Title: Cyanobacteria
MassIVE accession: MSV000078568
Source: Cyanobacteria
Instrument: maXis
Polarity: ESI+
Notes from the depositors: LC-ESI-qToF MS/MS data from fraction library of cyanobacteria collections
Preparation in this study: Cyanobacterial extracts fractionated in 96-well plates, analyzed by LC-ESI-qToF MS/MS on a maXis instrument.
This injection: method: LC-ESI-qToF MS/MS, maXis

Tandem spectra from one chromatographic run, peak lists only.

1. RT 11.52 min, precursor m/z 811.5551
Big peaks, >40% | 137.1679, 143.0084, 227.0653, 271.2706, 294.3279, 295.0934, 305.3232, 383.4326, 431.1313, 488.5485, 495.7956, 526.6371, 541.1581, 555.5997, 579.1554, 606.6982, 635.7143, 638.7257, 657.7301, 711.7274, 745.7949, 754.6617, 795.1836, 809.8412, 809.9119, 809.9893
Mid-size peaks, 10-40% | 268.9771, 285.1891, 291.2893, 331.3026, 358.8683, 494.8077, 585.0918, 624.8295, 741.8218, 807.8019

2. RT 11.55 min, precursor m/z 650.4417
Big peaks, >40% | 648.7446
Mid-size peaks, 10-40% | 143.0108, 159.0337, 208.7924, 227.0604, 259.3262, 273.3071, 283.2491, 312.0804, 318.3572, 325.3893, 347.3413, 367.3426, 379.3000, 396.4064, 422.4005, 428.5104, 432.1278, 438.4345, 440.4354, 442.5016, 447.0610, 481.4914, 501.4407, 532.7211, 570.6400, 581.7450, 586.7665, 591.7505, 608.5752, 613.7076, 635.1821, 637.2257, 647.7503, 647.7801, 648.8250

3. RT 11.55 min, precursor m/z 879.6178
Big peaks, >40% | 114.1474, 146.1884, 167.0038, 198.1814, 227.0595, 233.0269, 266.1003, 283.0817, 301.0423, 313.1715, 321.0193, 337.0292, 341.3370, 364.0987, 431.1146, 469.4834, 528.6992, 532.2158, 551.6322, 566.5341, 591.7264, 606.7064, 607.7014, 617.5804, 634.7172, 676.6051, 687.9561, 709.0264, 743.8649, 746.1165, 751.9733, 810.8541, 815.9079, 844.5220, 876.0651, 878.0664

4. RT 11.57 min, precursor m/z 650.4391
Big peaks, >40% | 647.7627, 648.7421
Mid-size peaks, 10-40% | 112.1445, 143.0062, 146.1899, 165.0009, 165.1697, 172.1653, 187.2312, 201.2452, 231.2533, 245.0391, 266.0957, 323.3748, 358.4237, 382.0659, 394.3930, 403.2628, 406.4030, 438.4270, 439.4328, 447.1176, 508.8281, 516.1403, 535.5835, 538.7763, 539.5667, 572.7542, 582.7407, 601.6078, 607.5988, 608.7135, 635.8086, 647.8384, 648.6238, 648.8644

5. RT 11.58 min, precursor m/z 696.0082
Big peaks, >40% | 135.1795, 193.2026, 217.0241, 263.2523, 277.2941, 282.2654, 301.3657, 301.8653, 320.7740, 390.7687, 404.4829, 421.0938, 457.4759, 469.5064, 471.5265, 489.1255, 495.5080, 511.6745, 571.1354, 624.6935, 625.6899, 626.7124, 630.8137, 648.7202, 648.7861, 651.7405, 661.7394, 667.7833, 687.8212, 688.5210, 692.8022, 693.7122, 693.8032, 693.8575, 694.1896

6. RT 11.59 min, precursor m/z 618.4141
Big peaks, >40% | 616.5464
Mid-size peaks, 10-40% | 142.9702, 164.9606, 332.3087, 381.4127
Small peaks, <10% | 184.9321, 192.1939, 197.1818, 209.9888, 210.9763, 215.2243, 227.0032, 233.1743, 261.2090, 262.3104, 293.2737, 299.2865, 303.2605, 350.0204, 364.9109, 365.2557, 379.0761, 406.0149, 425.2195, 446.7968, 529.6010, 539.4366, 550.6028, 578.7320, 583.5351, 603.2050, 609.7686, 614.1755, 614.6392, 616.6448, 616.7630

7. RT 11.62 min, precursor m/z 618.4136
Big peaks, >40% | 616.3988, 618.4144
Mid-size peaks, 10-40% | 226.9483, 266.0152, 308.3157, 332.2278, 365.1681, 600.4814, 606.5980, 615.4419, 616.4773, 616.5280
Small peaks, <10% | 129.9849, 159.1148, 164.0376, 180.1152, 303.1897, 310.2267, 323.1784, 333.0233, 349.1656, 431.3603, 451.2136, 468.4932, 485.4089, 522.5851, 539.3071, 547.4837, 550.4634, 552.1784, 557.3441, 573.5288, 598.4348, 600.4445, 600.5302, 616.2887

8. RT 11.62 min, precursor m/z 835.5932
Big peaks, >40% | 835.5898
Mid-size peaks, 10-40% | 136.1267, 158.9616, 226.9123, 226.9508, 255.8821, 313.1923, 362.9277, 566.8859, 607.3776, 634.4061, 636.4291, 697.0067, 698.4734, 699.4942, 700.0101, 702.3922, 770.3904, 831.4879, 832.2780
Small peaks, <10% | 160.9704, 270.9654, 294.9440, 342.0213, 369.0888, 371.1641, 378.9922, 391.2754, 430.8926, 430.9279, 495.5774, 498.8897, 524.4521, 697.4914, 713.3105, 833.3041

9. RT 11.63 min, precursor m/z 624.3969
Big peaks, >40% | 303.1891, 365.1724, 624.3962
Mid-size peaks, 10-40% | 142.9400, 215.1022, 226.9003, 251.2016, 251.8297, 252.8667, 282.1283, 282.3222, 295.2033, 299.1625, 311.2968, 340.3584, 341.3701, 347.1566, 362.9368, 366.1808, 367.1812, 368.1755, 379.1879, 416.2466, 420.8913, 422.8930, 445.2682, 461.3184, 523.5910, 541.3633, 569.3042, 583.4661, 584.9911, 621.4075, 622.5238, 622.6281, 622.6809

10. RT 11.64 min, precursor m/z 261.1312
Big peaks, >40% | 159.1282, 189.0283, 243.1943, 259.1900, 259.2793

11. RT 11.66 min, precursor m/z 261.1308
Big peaks, >40% | 60.0005, 64.0665, 75.9379, 80.9904, 90.9977, 160.1741, 187.1362, 224.1895, 240.8899, 253.3200, 259.1410, 259.1747, 259.2139, 259.2820

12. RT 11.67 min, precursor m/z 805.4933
Big peaks, >40% | 534.3935, 535.3980, 777.6830, 787.6707, 788.6635
Mid-size peaks, 10-40% | 159.0004, 163.1198, 266.0400, 271.1976, 289.3088, 295.0039, 299.2411, 317.2965, 330.3190, 345.2583, 353.2633, 363.0187, 380.2932, 422.3136, 431.0266, 435.3880, 461.3482, 462.3499, 475.3644, 494.6850, 499.0195, 517.3834, 536.3976, 555.3650, 635.5517, 669.1290, 743.4625, 780.6797, 788.7300, 801.8192, 803.7452

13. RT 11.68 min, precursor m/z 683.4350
Big peaks, >40% | 616.5437, 618.5589
Mid-size peaks, 10-40% | 147.1108, 147.1526, 158.9998, 173.1167, 206.0097, 214.2060, 227.0067, 232.9642, 237.2829, 262.1423, 311.3680, 363.0128, 373.3275, 406.3150, 413.3788, 431.0215, 435.0060, 454.5200, 458.3770, 458.4324, 495.3861, 503.5042, 547.3077, 614.4851, 617.5975, 617.6618, 619.5605, 628.6027, 651.0823, 651.5599, 668.5798, 679.5953, 680.6409, 681.6199

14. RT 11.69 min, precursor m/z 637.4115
Big peaks, >40% | 379.1884, 634.4062, 637.4088
Mid-size peaks, 10-40% | 158.9633, 226.9491, 303.1868, 304.1855, 362.9284, 380.1902, 430.9083, 635.4054
Small peaks, <10% | 128.8492, 152.9617, 159.0636, 223.1708, 227.9483, 242.9238, 272.2044, 283.2556, 311.3029, 312.2904, 319.0299, 341.1560, 358.1996, 364.8977, 383.1677, 394.2053, 399.2073, 406.2004, 498.9001, 536.2985, 542.4970, 558.5413, 621.4550, 634.5226, 635.2939

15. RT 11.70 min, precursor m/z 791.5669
Big peaks, >40% | 723.4969, 791.5649
Mid-size peaks, 10-40% | 226.9525, 711.3657, 724.5014, 789.6157
Small peaks, <10% | 158.9664, 173.0616, 177.1462, 217.9217, 224.0815, 242.8866, 271.1875, 371.2167, 396.8567, 469.9404, 483.7384, 585.4854, 606.4492, 618.3975, 620.4333, 639.4240, 651.4350, 657.8738, 659.4981, 709.3737, 710.3773, 715.3830, 723.6523, 724.3264, 725.4929, 727.5067, 728.7882, 757.0457, 788.5709, 789.5675

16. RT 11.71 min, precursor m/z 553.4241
Big peaks, >40% | 508.5435, 509.5466, 553.4202
Mid-size peaks, 10-40% | 551.3578
Small peaks, <10% | 215.1217, 217.1054, 225.2176, 225.2654, 226.9473, 229.0990, 242.2849, 256.2681, 268.3040, 272.9783, 282.3099, 284.2961, 287.1438, 298.3514, 327.3585, 399.4651, 409.2901, 449.3322, 465.2637, 469.1763, 475.3828, 492.4742, 509.6114, 511.5721, 514.4526, 537.5104, 550.2720, 550.6270, 551.2389, 551.4454, 551.6293, 551.8142

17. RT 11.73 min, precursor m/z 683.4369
Big peaks, >40% | 683.4303
Mid-size peaks, 10-40% | 362.9317, 447.8990, 613.3270, 615.3466, 616.3958, 617.4026, 618.4059, 619.3906
Small peaks, <10% | 116.0772, 139.1145, 158.9624, 175.0990, 181.1200, 189.1678, 197.1556, 244.1514, 261.1415, 267.1155, 330.3359, 343.2170, 409.2056, 411.3098, 439.2435, 442.8547, 494.5566, 522.8102, 545.3784, 614.3300, 618.5449, 620.4374, 626.4948, 644.3745, 656.4697, 669.4598, 680.4377

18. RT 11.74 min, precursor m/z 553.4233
Big peaks, >40% | 508.5447, 509.5467, 553.4230
Mid-size peaks, 10-40% | 551.3551
Small peaks, <10% | 120.0083, 226.9491, 256.2629, 257.2584, 270.3132, 282.3048, 284.3039, 298.3087, 299.3511, 302.2125, 312.2800, 319.1437, 324.3450, 363.0070, 396.4185, 419.3372, 420.2302, 464.5374, 477.0775, 492.5945, 493.5490, 509.2621, 510.5451, 514.9639, 534.5081, 550.5941, 550.6362, 551.4459, 551.4851, 551.5920, 551.6356, 551.9011

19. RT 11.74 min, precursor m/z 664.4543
Big peaks, >40% | 662.4375, 664.4469
Mid-size peaks, 10-40% | 158.9599, 226.9505, 227.9562, 362.9311, 394.2152, 397.2216, 598.4819, 624.3862
Small peaks, <10% | 138.0862, 182.9649, 191.0974, 299.1996, 305.2857, 309.2872, 313.1845, 334.2911, 366.1758, 369.3441, 394.1918, 436.2076, 438.2300, 450.2153, 490.4325, 495.2641, 554.5038, 562.0511, 599.4879, 620.4131, 623.3865, 623.6003, 640.0938, 661.3836, 662.3585, 662.7593

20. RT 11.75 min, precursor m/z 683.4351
Big peaks, >40% | 683.4301
Mid-size peaks, 10-40% | 616.3976, 618.4094, 619.4117
Small peaks, <10% | 119.0835, 135.0557, 181.1338, 226.9516, 227.1216, 270.2478, 341.0201, 346.1700, 388.3196, 430.1035, 430.9072, 433.0929, 510.5789, 541.4684, 559.7227, 579.5437, 595.5255, 599.9387, 613.3451, 617.4008, 617.4924, 620.4111, 638.4354, 639.4897, 650.4058, 665.3480, 668.4111, 679.9138, 680.4465, 680.9677, 681.1027, 681.4195

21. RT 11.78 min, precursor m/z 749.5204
Big peaks, >40% | 709.3820, 710.3868, 711.3799
Mid-size peaks, 10-40% | 616.3961, 712.3844, 747.5440, 749.5127
Small peaks, <10% | 202.9953, 226.9482, 228.0955, 275.2681, 285.2478, 288.2221, 311.2596, 453.2164, 469.2825, 495.2961, 497.2945, 541.3043, 585.3101, 617.3958, 618.4109, 653.3087, 683.4356, 686.4078, 694.3635, 695.3564, 695.6533, 709.4843, 709.9566, 713.3985, 745.3925, 745.6027, 746.8490, 747.6744, 747.8472

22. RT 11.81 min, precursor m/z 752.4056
Big peaks, >40% | 709.3831, 710.3834, 711.3830
Mid-size peaks, 10-40% | 616.4023, 618.4110, 712.3846, 749.5242, 750.5210
Small peaks, <10% | 158.9654, 175.9595, 183.9713, 207.0988, 218.9256, 226.9521, 227.0025, 379.1955, 438.5121, 469.2775, 472.2965, 493.2703, 495.2909, 497.3007, 498.3064, 551.4310, 617.4018, 619.4080, 620.4282, 621.4282, 654.3099, 684.3970, 684.4509, 693.3511, 694.3540, 695.3462, 714.3842, 716.4454

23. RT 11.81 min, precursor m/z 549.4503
Big peaks, >40% | 508.5465, 549.4509
Mid-size peaks, 10-40% | 256.2608
Small peaks, <10% | 121.0970, 142.9393, 180.1474, 226.9500, 228.2336, 254.2835, 267.2048, 284.2932, 298.3544, 314.2890, 316.9762, 345.0169, 382.4059, 392.2527, 447.5393, 452.5255, 483.2720, 487.3318, 492.5697, 495.5468, 508.4109, 508.8867, 518.3494, 529.3453, 532.4590, 534.4860, 535.5680, 546.3682, 546.4509, 546.5901, 547.4246, 547.4889, 547.5945

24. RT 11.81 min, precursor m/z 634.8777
Big peaks, >40% | 226.9522, 362.9284, 379.1903, 430.9165, 571.4322, 632.4290, 632.5180
Mid-size peaks, 10-40% | 122.0955, 158.9642, 215.0879, 235.1677, 265.9700, 283.2621, 284.2654, 303.1884, 314.0209, 315.1964, 363.9178, 380.1209, 380.1891, 395.1876, 409.1931, 413.2639, 424.8792, 428.9337, 496.7926, 498.8911, 503.3884, 536.5804, 566.3597, 569.3207, 591.1645, 598.3770, 631.2674, 631.4545, 632.9258

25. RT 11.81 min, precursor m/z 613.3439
Big peaks, >40% | 611.4274, 613.3408
Mid-size peaks, 10-40% | 108.0810, 137.1132, 174.1348, 199.1458, 232.1772, 240.2613, 255.2365, 261.1397, 262.2473, 263.2409, 274.2022, 282.3162, 300.2964, 310.3217, 335.2172, 356.2300, 357.1847, 398.0168, 424.7807, 514.4690, 520.5902, 521.5806, 522.4218, 547.3259, 551.4777, 571.4246, 576.3879, 580.6866, 592.3990, 609.5775, 610.4540, 610.6533, 611.1755, 611.5811

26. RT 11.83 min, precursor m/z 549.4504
Big peaks, >40% | 508.5446, 549.4510
Small peaks, <10% | 94.0695, 155.0718, 156.0796, 215.0911, 243.9404, 252.2284, 255.2273, 261.1723, 275.2021, 310.3502, 311.9299, 315.2322, 366.1210, 370.2568, 397.3545, 415.2777, 421.3100, 452.5177, 458.2980, 462.9025, 465.2477, 481.2673, 482.2592, 482.5335, 484.1218, 485.2961, 517.7477, 519.3157, 528.6819, 535.4720, 546.6025, 547.2568, 547.3357, 547.4479

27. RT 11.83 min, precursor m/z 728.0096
Big peaks, >40% | 728.0117
Mid-size peaks, 10-40% | 121.1015, 305.2176, 320.8684, 329.2034, 353.3440, 400.1404, 455.2525, 494.5733, 592.3563, 595.8635, 662.4471, 663.4454, 664.4672, 685.4308, 686.5550, 698.4971, 724.9147, 725.0165, 725.5123
Small peaks, <10% | 223.0947, 226.9561, 247.1402, 335.1881, 389.2476, 427.0814, 447.9021, 455.3544, 556.7677, 560.8937, 594.4118, 596.8502, 627.5756, 657.3607, 661.3791, 722.0080

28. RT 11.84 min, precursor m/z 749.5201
Big peaks, >40% | 709.3843, 710.3836, 711.3790, 749.5200
Mid-size peaks, 10-40% | 215.1728, 321.1394, 494.5687, 495.2961, 584.5755, 616.3909, 618.4075, 695.3421, 712.3885, 746.4200, 746.8503, 747.8506
Small peaks, <10% | 157.9900, 207.0991, 208.1286, 221.2169, 245.1449, 257.2248, 259.9194, 430.9169, 496.2833, 496.3187, 522.5818, 541.9065, 577.4834, 622.9971, 638.4162, 655.3004, 672.3873, 679.3256, 693.3391, 710.1636

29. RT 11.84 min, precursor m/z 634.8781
Big peaks, >40% | 362.9246, 379.1884, 430.9136, 632.4338
Mid-size peaks, 10-40% | 106.1430, 158.9642, 168.9489, 191.1040, 226.9544, 263.1186, 287.2769, 296.3369, 301.2080, 303.1906, 304.1984, 311.2940, 337.3637, 380.1884, 387.6551, 394.2029, 395.1700, 396.2119, 397.2169, 407.1898, 409.2212, 499.9077, 553.2933, 571.4342, 594.4196, 594.6157, 600.2975, 616.3337, 631.4000, 631.4506, 631.5270, 633.2723

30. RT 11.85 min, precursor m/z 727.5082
Big peaks, >40% | 727.5045
Mid-size peaks, 10-40% | 226.9501, 662.4418, 664.4446, 685.4348, 725.5283
Small peaks, <10% | 147.1239, 158.9712, 225.1054, 310.2095, 310.2340, 311.2690, 320.8609, 377.7035, 398.0604, 433.3885, 445.2393, 449.3643, 500.8998, 523.2319, 528.5077, 536.4342, 537.4488, 592.3932, 592.7987, 648.5273, 660.8018, 686.4371, 693.3605, 695.4530, 703.1316, 723.4733, 724.4518, 724.5672, 724.6619, 725.0343

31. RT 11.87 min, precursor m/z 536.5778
Big peaks, >40% | 536.5740
Mid-size peaks, 10-40% | 534.5526
Small peaks, <10% | 115.0165, 139.1103, 151.1165, 158.9615, 166.0779, 211.2229, 226.9518, 235.1980, 254.2259, 268.2984, 270.3167, 274.8051, 284.2929, 284.3272, 285.2936, 385.3491, 397.2182, 401.9458, 433.2219, 458.9272, 459.8229, 472.8146, 494.5272, 494.8195, 495.3265, 495.5360, 497.4038, 509.5542, 520.5300, 532.3752, 533.5306, 533.5760, 534.3332, 534.6063

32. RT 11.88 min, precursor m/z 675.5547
Big peaks, >40% | 235.1324, 263.1598
Mid-size peaks, 10-40% | 142.1263, 158.9590, 177.1279, 222.1051, 226.9488, 264.1604, 321.2881, 347.2531, 348.2626, 349.2694, 350.2775, 404.9265, 450.3679, 503.4561, 607.4157, 629.5556, 636.4375, 640.4773, 672.3516, 673.3856, 675.5497
Small peaks, <10% | 129.9837, 179.1147, 221.1451, 257.0994, 292.1946, 304.2825, 320.2762, 504.4418, 603.2148, 618.4777, 630.5505, 672.5073, 673.9443

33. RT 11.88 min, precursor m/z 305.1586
Big peaks, >40% | 305.1576
Mid-size peaks, 10-40% | 303.1065
Small peaks, <10% | 119.0837, 235.1214, 235.1458, 303.1435, 303.1963

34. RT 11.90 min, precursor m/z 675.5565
Big peaks, >40% | 235.1297, 263.1607
Mid-size peaks, 10-40% | 194.1276, 264.1640, 347.2551, 348.2558, 349.2701, 379.1829, 521.3295, 636.4174, 638.4048, 672.4028, 675.5535
Small peaks, <10% | 121.0706, 129.9973, 131.0729, 134.9981, 142.0741, 149.0927, 193.0836, 197.0752, 200.9469, 221.0859, 221.1155, 222.1582, 278.1758, 304.2808, 321.2845, 347.6606, 406.1770, 453.1429, 522.4389, 581.8369, 637.4062, 638.2329, 672.5206

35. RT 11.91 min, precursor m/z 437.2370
Big peaks, >40% | 437.2354
Mid-size peaks, 10-40% | 164.1853, 320.8587
Small peaks, <10% | 141.1245, 199.0920, 215.0962, 252.8758, 265.9694, 322.1520, 369.1586, 371.1740, 395.3601, 432.7208, 433.1970, 434.2249

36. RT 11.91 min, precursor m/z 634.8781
Big peaks, >40% | 158.9638, 226.9527, 303.1935, 362.9249, 379.1886, 380.1890, 430.9147, 632.4300
Mid-size peaks, 10-40% | 133.0718, 232.2130, 250.2590, 265.9662, 294.9433, 331.1985, 363.1857, 364.9439, 381.1841, 388.8419, 395.1939, 406.1992, 407.1924, 409.2190, 430.1949, 487.4670, 498.8954, 518.2033, 537.5722, 565.9323, 569.3286, 595.4146, 618.4579, 621.4559, 631.4841, 632.5049, 632.9258, 633.3218

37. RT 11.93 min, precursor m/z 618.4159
Big peaks, >40% | 616.3919, 618.4142
Mid-size peaks, 10-40% | 116.1054, 200.9580, 303.1900, 365.1710, 568.4392, 615.4516
Small peaks, <10% | 141.0866, 218.1218, 250.2462, 265.9563, 267.1032, 269.2346, 278.2003, 295.2273, 311.2927, 332.2270, 333.2406, 340.3517, 342.2710, 379.2011, 389.2577, 446.8983, 461.2021, 493.5361, 520.4979, 530.9523, 548.3585, 553.8857, 571.4468, 572.1797, 574.4337, 584.8793, 601.5049, 616.1384

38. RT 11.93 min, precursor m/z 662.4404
Big peaks, >40% | 662.4384
Mid-size peaks, 10-40% | 226.9521, 281.2793, 365.1789, 394.1971, 418.1890, 430.9049, 436.2041, 593.3733, 659.5361
Small peaks, <10% | 149.0975, 169.0481, 181.0804, 222.1198, 283.9693, 294.3553, 294.8814, 305.1676, 322.1696, 331.2200, 369.2984, 380.1936, 414.2262, 419.2763, 422.2238, 437.2246, 488.2227, 508.5800, 559.7042, 579.4243, 594.5015, 616.5436, 620.4205, 621.4102, 648.0391, 660.3628

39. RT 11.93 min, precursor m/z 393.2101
Big peaks, >40% | 393.2102
Mid-size peaks, 10-40% | 158.9609
Small peaks, <10% | 214.2213, 226.9384, 307.1351, 391.2055, 391.3141

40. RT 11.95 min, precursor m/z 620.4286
Big peaks, >40% | 618.4116, 620.4286
Mid-size peaks, 10-40% | 303.1860, 365.1727
Small peaks, <10% | 142.9340, 156.9877, 221.1138, 226.9475, 235.0170, 250.2517, 254.2858, 273.1444, 275.1876, 282.3015, 286.2543, 295.2293, 296.2244, 304.1913, 333.9528, 334.2038, 353.2338, 365.2210, 379.1843, 391.9282, 412.9753, 463.2171, 467.3770, 573.3569, 584.8452, 591.3657, 595.4332, 600.4881, 602.5739, 616.3950, 617.4348, 617.5139
